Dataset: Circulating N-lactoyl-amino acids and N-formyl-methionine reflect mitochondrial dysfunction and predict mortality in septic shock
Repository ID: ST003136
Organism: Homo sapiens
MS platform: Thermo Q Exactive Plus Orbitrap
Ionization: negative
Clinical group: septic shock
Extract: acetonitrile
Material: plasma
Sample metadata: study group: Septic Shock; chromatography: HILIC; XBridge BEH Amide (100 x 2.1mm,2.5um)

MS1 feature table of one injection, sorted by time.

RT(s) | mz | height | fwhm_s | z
224 | 131.035 | 6.6e5 | 12 | -
224 | 273.007 | 5.8e5 | 4 | -
224 | 161.045 | 5.7e5 | 7 | -
224 | 125.991 | 5.7e5 | 5 | -
224 | 106.981 | 5.6e5 | 5 | -
224 | 260.033 | 5.6e5 | 5 | -
224 | 180.012 | 5.6e5 | 5 | -
224 | 144.066 | 5.3e5 | 7 | -
224 | 220.114 | 5.2e5 | 4 | -
224 | 183.139 | 4.3e5 | 5 | -
224 | 143.035 | 4.2e5 | 8 | -
224 | 78.986 | 3.8e5 | 4 | -
224 | 119.045 | 3.6e5 | 12 | -
224 | 295.051 | 3.5e5 | 8 | -
224 | 347.047 | 3.5e5 | 7 | -
224 | 261.007 | 3.4e5 | 6 | -
224 | 309.055 | 3.1e5 | 5 | -
224 | 187.098 | 2.9e5 | 11 | -
224 | 217.035 | 2.9e5 | 5 | -
224 | 279.233 | 2.8e5 | 13 | -
224 | 357.083 | 2.6e5 | 6 | -
224 | 161.082 | 2.5e5 | 4 | -
224 | 186.113 | 2.5e5 | 5 | -
224 | 130.051 | 2.4e5 | 16 | -
224 | 99.045 | 2.4e5 | 7 | -
224 | 132.055 | 2.2e5 | 4 | -
224 | 188.093 | 2.2e5 | 5 | -
224 | 297.048 | 2.1e5 | 5 | -
224 | 72.993 | 2.1e5 | 24 | -
224 | 123.056 | 2.1e5 | 4 | -
224 | 172.061 | 2.0e5 | 4 | -
224 | 152.002 | 2.0e5 | 4 | -
224 | 129.037 | 1.9e5 | 4 | -
224 | 112.015 | 1.8e5 | 18 | -
224 | 262.030 | 1.6e5 | 5 | -
224 | 215.010 | 1.6e5 | 119 | -
224 | 177.023 | 1.6e5 | 7 | -
224 | 114.056 | 1.5e5 | 11 | -
224 | 181.020 | 1.4e5 | 5 | -
224 | 269.212 | 1.4e5 | 13 | -
